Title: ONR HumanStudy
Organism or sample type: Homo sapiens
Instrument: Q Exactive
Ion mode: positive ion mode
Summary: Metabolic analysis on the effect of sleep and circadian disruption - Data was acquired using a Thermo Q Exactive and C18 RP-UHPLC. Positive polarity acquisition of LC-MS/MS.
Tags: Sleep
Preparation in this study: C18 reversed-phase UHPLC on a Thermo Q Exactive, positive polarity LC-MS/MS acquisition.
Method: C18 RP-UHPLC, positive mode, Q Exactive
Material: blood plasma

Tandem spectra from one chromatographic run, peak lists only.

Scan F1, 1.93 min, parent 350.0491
163.009 (43), 181.017 (333), 183.035 (33), 199.028 (766), 200.031 (59), 217.038 (94), 244.978 (115), 262.963 (46), 262.989 (999), 263.992 (88), 264.991 (42), 280.999 (872), 282.007 (99), 283.002 (53), 286.005 (226), 287.011 (40), 299.015 (53), 304.015 (149), 308.968 (81)

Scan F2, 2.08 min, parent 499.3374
70.066 (30), 84.081 (49), 100.076 (190), 102.091 (668), 123.117 (41), 142.087 (33), 198.149 (999), 199.155 (149), 499.337 (355)

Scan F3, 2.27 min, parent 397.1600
86.097 (14), 107.945 (6), 361.189 (32), 397.160 (999)

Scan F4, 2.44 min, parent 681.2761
53.058 (32), 77.072 (37), 101.024 (39), 102.055 (45), 110.072 (40), 128.035 (53), 152.071 (957), 153.075 (66), 203.085 (49), 224.107 (343), 225.108 (66), 266.120 (87), 267.112 (606), 268.118 (48), 284.132 (161), 285.122 (986), 286.132 (198), 299.140 (62), 301.158 (176), 348.126 (78), 375.140 (57), 383.166 (51), 393.148 (42), 411.161 (196), 412.161 (66), 429.166 (999), 430.178 (258), 631.591 (43)

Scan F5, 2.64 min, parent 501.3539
102.091 (999), 118.087 (46), 190.074 (49), 206.072 (50), 390.892 (49), 501.352 (317)

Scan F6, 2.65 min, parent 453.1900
115.040 (308), 184.074 (88), 186.042 (91), 198.892 (69), 291.100 (83), 413.270 (94), 453.187 (999)

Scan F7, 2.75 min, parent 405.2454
82.009 (51), 89.870 (42), 365.829 (102), 373.143 (64), 405.247 (999)

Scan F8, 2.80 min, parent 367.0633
110.072 (80), 182.999 (276), 201.010 (518), 212.215 (74), 239.010 (71), 264.992 (157), 321.030 (999), 324.007 (291), 329.390 (70), 339.041 (877)

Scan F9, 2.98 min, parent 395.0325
56.980 (31), 123.118 (46), 135.006 (41), 140.955 (34), 202.109 (45), 279.114 (41), 311.081 (53), 323.100 (340), 349.032 (59), 355.049 (76), 355.131 (47), 367.038 (825), 368.047 (217), 370.031 (76), 378.222 (58), 385.049 (999), 386.060 (224), 387.053 (43)

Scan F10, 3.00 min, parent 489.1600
70.066 (36), 89.060 (90), 133.087 (65), 177.114 (42), 241.763 (49), 293.736 (43), 295.209 (54), 403.985 (50), 489.163 (999)

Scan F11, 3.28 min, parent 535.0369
142.069 (74), 144.084 (109), 183.953 (45), 188.074 (999), 189.077 (95), 201.965 (42), 278.991 (51), 293.957 (153), 301.979 (198), 302.987 (699), 303.991 (104), 319.996 (50), 347.968 (122), 348.976 (415), 349.979 (70), 350.980 (37), 535.036 (177)

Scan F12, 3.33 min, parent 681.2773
152.073 (214), 190.088 (74), 205.099 (180), 299.138 (999), 300.148 (289), 369.147 (67), 376.664 (53), 402.872 (56), 411.157 (59), 429.166 (358), 430.177 (95), 577.661 (54), 649.259 (72)

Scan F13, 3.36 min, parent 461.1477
103.912 (41), 104.086 (46), 109.910 (47), 112.992 (72), 116.155 (44), 131.003 (88), 149.014 (66), 156.838 (42), 283.097 (46), 341.107 (317), 360.759 (47), 415.142 (999), 416.146 (303)

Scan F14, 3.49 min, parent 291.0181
55.935 (206), 105.071 (32), 114.056 (32), 132.066 (332), 133.065 (999), 134.068 (141), 160.060 (512), 178.980 (33), 183.011 (104), 194.005 (75), 209.998 (129), 223.978 (111), 224.016 (62), 224.041 (69), 225.046 (70), 228.011 (111), 268.003 (401), 269.010 (57), 286.012 (168)

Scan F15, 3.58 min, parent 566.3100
81.071 (33), 86.098 (111), 104.108 (99), 184.073 (999), 185.078 (42), 355.264 (149)

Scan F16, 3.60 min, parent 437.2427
89.060 (56), 156.140 (191), 174.149 (999), 175.154 (69), 181.991 (48), 217.137 (61), 217.926 (65), 329.264 (51), 437.242 (754)

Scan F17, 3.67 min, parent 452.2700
77.020 (31), 82.964 (36), 89.060 (34), 107.882 (41), 115.892 (33), 123.118 (44), 135.081 (522), 136.085 (59), 209.117 (999), 210.123 (76), 214.094 (35), 267.162 (166), 413.271 (65)

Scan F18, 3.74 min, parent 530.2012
136.923 (37), 154.932 (115), 172.943 (406), 190.953 (348), 195.959 (268), 213.969 (212), 327.163 (74), 345.172 (75), 363.185 (78), 407.119 (126), 408.122 (37), 425.130 (352), 426.133 (85), 443.056 (30), 443.141 (999), 444.144 (270), 445.141 (65), 466.166 (33), 484.177 (35)

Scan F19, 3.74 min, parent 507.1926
58.961 (65), 115.965 (126), 120.081 (82), 121.102 (247), 135.008 (57), 149.988 (56), 162.917 (55), 172.945 (390), 190.956 (331), 195.961 (284), 199.114 (252), 213.969 (529), 214.969 (78), 231.984 (77), 242.206 (83), 270.197 (999), 325.114 (64), 345.140 (84), 345.176 (85), 407.125 (73), 425.137 (217), 443.143 (771), 444.153 (137), 445.151 (81)

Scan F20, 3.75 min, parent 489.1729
59.050 (34), 89.060 (69), 99.988 (49), 111.054 (33), 172.945 (206), 175.025 (37), 190.955 (199), 195.960 (70), 197.919 (37), 213.972 (61), 268.047 (32), 327.166 (48), 345.179 (175), 363.191 (68), 407.124 (61), 425.129 (344), 426.139 (82), 443.141 (999), 444.143 (269), 445.149 (46)

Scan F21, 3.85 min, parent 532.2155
89.061 (103), 133.087 (32), 136.923 (68), 154.934 (219), 172.943 (999), 190.953 (804), 195.959 (734), 208.967 (32), 213.969 (758), 347.193 (96), 365.206 (30), 409.141 (53), 427.146 (270), 428.156 (51), 445.157 (682), 446.161 (221), 468.178 (44), 486.181 (214)

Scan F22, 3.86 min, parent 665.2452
101.024 (128), 136.076 (45), 160.077 (120), 162.056 (70), 162.080 (49), 172.078 (192), 187.089 (172), 188.071 (872), 189.076 (78), 189.104 (57), 190.088 (55), 205.100 (215), 215.083 (66), 229.100 (166), 232.087 (151), 233.092 (527), 255.116 (65), 269.096 (152), 287.140 (47), 291.101 (45), 315.101 (999), 315.138 (946), 316.106 (184), 316.142 (188), 333.108 (277), 334.115 (49), 341.119 (125), 425.141 (126), 443.143 (265), 467.214 (65), 489.325 (52), 511.198 (326), 512.204 (67), 528.211 (48), 529.218 (151), 530.214 (72)

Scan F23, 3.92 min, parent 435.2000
54.950 (25), 93.058 (40), 107.051 (34), 108.045 (75), 117.056 (77), 124.087 (509), 130.066 (49), 135.082 (74), 136.077 (77), 139.113 (169), 148.077 (54), 156.013 (47), 179.059 (48), 188.146 (56), 202.110 (37), 202.160 (46), 204.044 (684), 205.049 (54), 206.157 (189), 209.119 (78), 214.161 (69), 226.197 (33), 230.158 (34), 232.171 (63), 246.153 (72), 264.162 (144), 294.119 (61), 312.130 (80), 372.220 (45), 435.206 (999)

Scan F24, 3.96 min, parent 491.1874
81.070 (40), 86.090 (39), 89.060 (59), 99.081 (43), 111.925 (47), 135.081 (371), 148.838 (44), 172.943 (315), 190.956 (199), 195.961 (68), 198.186 (41), 213.972 (194), 218.980 (58), 288.256 (51), 329.181 (51), 347.192 (100), 365.204 (73), 409.141 (51), 427.146 (462), 428.158 (52), 445.157 (999), 446.170 (249), 468.179 (47), 491.185 (74)

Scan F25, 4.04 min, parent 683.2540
146.061 (70), 148.076 (88), 162.056 (176), 162.093 (81), 164.095 (76), 172.076 (328), 188.073 (215), 189.104 (68), 190.088 (296), 199.090 (180), 207.115 (65), 215.084 (312), 229.101 (213), 230.107 (65), 231.115 (216), 243.115 (68), 269.096 (187), 271.110 (99), 297.092 (54), 299.106 (109), 299.140 (80), 300.145 (106), 315.101 (999), 315.136 (253), 316.104 (172), 316.140 (104), 317.117 (183), 333.114 (67), 333.145 (374), 359.125 (60), 511.196 (342), 512.207 (88), 529.220 (237), 530.220 (86), 547.226 (88), 555.299 (54)

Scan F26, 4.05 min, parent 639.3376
81.071 (38), 89.060 (44), 133.087 (34), 145.102 (36), 147.118 (66), 157.103 (32), 171.119 (37), 173.134 (48), 253.195 (999), 254.202 (249), 271.204 (310), 272.212 (38), 372.034 (37), 427.291 (57), 445.300 (35), 447.246 (194), 448.246 (63)

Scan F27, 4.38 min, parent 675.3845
99.970 (33), 110.061 (206), 115.039 (37), 145.101 (409), 146.106 (41), 147.118 (49), 149.134 (156), 161.134 (33), 184.073 (347), 199.150 (55), 201.167 (53), 213.165 (33), 309.257 (953), 310.260 (282), 325.256 (42), 326.261 (39), 337.253 (214), 338.259 (49), 355.263 (465), 356.271 (127), 371.267 (39), 373.273 (267), 447.351 (39), 482.326 (999), 483.332 (364), 608.197 (41)

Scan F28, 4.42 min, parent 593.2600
54.987 (50), 86.097 (69), 180.103 (455), 184.073 (999), 303.171 (100), 362.987 (65), 454.268 (213), 472.283 (237), 552.241 (89)

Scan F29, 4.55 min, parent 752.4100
86.097 (36), 135.080 (568), 169.006 (33), 173.097 (44), 209.117 (999), 210.123 (126), 408.170 (32), 548.813 (36)

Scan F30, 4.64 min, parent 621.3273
81.071 (38), 99.044 (44), 109.102 (57), 113.841 (43), 119.087 (64), 121.102 (77), 145.102 (44), 147.119 (244), 157.103 (218), 159.118 (86), 161.133 (48), 171.119 (44), 184.075 (49), 192.236 (36), 197.134 (38), 209.157 (39), 252.948 (48), 253.195 (999), 254.202 (177), 255.210 (376), 271.210 (310), 273.224 (52), 447.250 (54), 500.311 (42)
